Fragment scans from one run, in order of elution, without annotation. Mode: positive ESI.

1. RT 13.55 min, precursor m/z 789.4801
57.0706	30
169.1489	29
325.2359	145
353.2672	50
457.8488	31
457.9303	30
551.2462	34
563.4641	999
635.4304	51
636.4354	150

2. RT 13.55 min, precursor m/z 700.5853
52.9321	40
74.0969	61
78.9644	45
144.9366	40
303.3372	114
309.2195	41
369.7699	51
531.2449	43
547.3848	228
700.5853	999

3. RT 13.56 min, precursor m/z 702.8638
90.9771	636
91.0339	22
158.9642	633
179.1000	23
184.0729	49
226.9516	999
362.9264	57
588.9991	25

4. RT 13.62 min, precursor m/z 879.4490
198.9642	31
226.9519	24
270.9865	113
273.1813	37
286.9796	29
329.0272	200
345.0230	25
555.2219	281
583.2537	319
811.4610	999

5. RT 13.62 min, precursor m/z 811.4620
184.0735	95
270.9857	173
273.1810	38
288.9967	40
301.2127	45
303.3232	30
329.0277	235
555.2212	343
583.2523	506
811.4606	999

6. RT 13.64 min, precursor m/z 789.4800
126.8597	40
230.9950	46
303.3323	105
313.2741	70
325.2347	165
353.2656	80
551.2535	46
563.3706	74
563.4647	999
636.4357	225

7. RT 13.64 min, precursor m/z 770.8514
90.9772	618
158.9642	587
184.0733	86
226.9261	50
226.9515	999
293.0168	29
294.9411	58
362.9272	107
554.6552	37
700.9139	31

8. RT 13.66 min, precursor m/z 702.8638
89.0603	26
90.9772	742
158.9642	574
184.0733	37
194.1692	21
226.9515	999
303.3127	37
303.3451	28
362.9258	48
591.4456	23

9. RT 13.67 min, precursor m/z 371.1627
107.1180	51
189.9252	66
303.3235	149
371.1621	999

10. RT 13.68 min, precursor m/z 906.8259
90.9773	362
158.9645	471
164.9196	55
226.9517	999
270.9846	62
362.9269	217
430.9109	77
442.9979	51
584.2470	65
838.4785	224

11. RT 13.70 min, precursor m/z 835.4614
86.0972	67
157.9647	45
184.0736	203
270.9860	155
325.2112	45
329.0284	278
555.2216	332
601.2089	42
607.2521	415
835.4595	999

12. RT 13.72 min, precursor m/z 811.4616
86.0971	32
184.0736	127
198.9650	52
270.9860	200
273.1814	46
288.9973	44
329.0277	259
555.2211	317
583.2521	527
811.4612	999

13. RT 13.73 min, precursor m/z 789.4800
57.0707	34
71.0864	32
106.0868	36
108.1127	37
110.0906	36
325.2340	149
353.2693	45
563.4651	999
636.4361	274
688.0349	44

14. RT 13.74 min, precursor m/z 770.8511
90.9771	628
158.9641	524
184.0726	65
224.8984	30
226.9259	54
226.9515	999
250.1675	29
294.9392	29
362.9261	113
442.6871	31

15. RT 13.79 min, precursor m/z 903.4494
108.9469	49
257.9352	46
270.9863	115
325.2112	55
329.0280	165
549.5735	52
555.2189	271
594.7249	50
607.2523	444
835.4598	999

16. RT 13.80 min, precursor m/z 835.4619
86.0971	46
184.0735	138
270.9854	224
288.9980	51
303.3401	67
325.2120	54
329.0277	335
555.2211	329
607.2522	532
835.4615	999

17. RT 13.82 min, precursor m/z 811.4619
184.0733	134
185.0766	40
198.9655	47
270.9863	186
273.1806	57
288.9966	52
329.0277	251
555.2210	310
583.2524	484
811.4605	999

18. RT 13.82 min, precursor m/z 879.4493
75.0263	27
95.0579	35
270.9852	135
273.1808	38
329.0280	186
345.0236	41
397.4886	30
555.2201	342
583.2524	411
811.4615	999

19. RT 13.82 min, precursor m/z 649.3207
71.0573	44
90.9632	41
140.1649	42
191.8051	47
349.6775	42
529.3684	186
649.3171	999

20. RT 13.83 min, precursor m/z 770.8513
86.0967	48
90.9771	669
158.9643	663
184.0730	84
217.0052	203
226.9262	52
226.9516	999
303.3304	51
362.9253	99
702.5898	81

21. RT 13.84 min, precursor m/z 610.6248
74.0972	205
74.1011	38
281.2959	199
282.2792	999
299.3058	261

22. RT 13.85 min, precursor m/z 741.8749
62.9823	91
72.1036	57
90.9771	750
107.0018	60
129.9877	715
158.9642	497
197.9754	149
220.1024	178
226.9515	701
265.9626	999

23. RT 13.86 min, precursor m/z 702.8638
66.9091	22
89.0602	23
90.9771	722
158.9642	596
184.0737	34
226.9515	999
303.3054	41
303.3455	50
362.9247	34
551.4835	22

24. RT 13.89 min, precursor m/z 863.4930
95.9413	49
198.9639	44
270.9864	227
281.2337	41
303.3225	124
325.2119	57
329.0277	295
583.2521	536
607.2529	320
863.4936	999

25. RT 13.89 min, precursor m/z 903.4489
218.2098	150
226.9499	37
270.9857	131
273.1815	55
329.0281	201
555.2208	291
607.2505	326
835.2816	44
835.4597	999
859.3810	37

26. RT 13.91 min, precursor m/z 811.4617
184.0732	192
198.9651	48
270.9858	210
273.1806	50
288.9977	58
301.2134	51
329.0274	306
555.2205	352
583.2515	550
811.4604	999

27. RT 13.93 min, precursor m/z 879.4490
74.0971	39
90.9774	45
158.9630	40
226.9514	34
270.9843	181
329.0282	216
555.2230	316
583.2546	379
799.4272	36
811.4625	999

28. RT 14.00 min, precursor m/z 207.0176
115.9643	999
116.9722	88
133.9747	316
142.9754	25
156.9907	84
165.9913	33
184.0016	114

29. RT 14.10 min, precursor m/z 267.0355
73.0474	825
80.0588	73
91.0577	999
185.9725	86
189.2046	89
195.1164	87
228.9993	344
252.9833	328
265.0198	168
267.0319	174

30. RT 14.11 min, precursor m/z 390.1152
184.0721	71
222.8200	36
267.0001	74
267.0337	44
269.0156	79
282.9961	73
283.0302	999
285.0459	522
301.0403	80

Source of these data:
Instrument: Q Exactive HF
Sample: run type: blank
Study: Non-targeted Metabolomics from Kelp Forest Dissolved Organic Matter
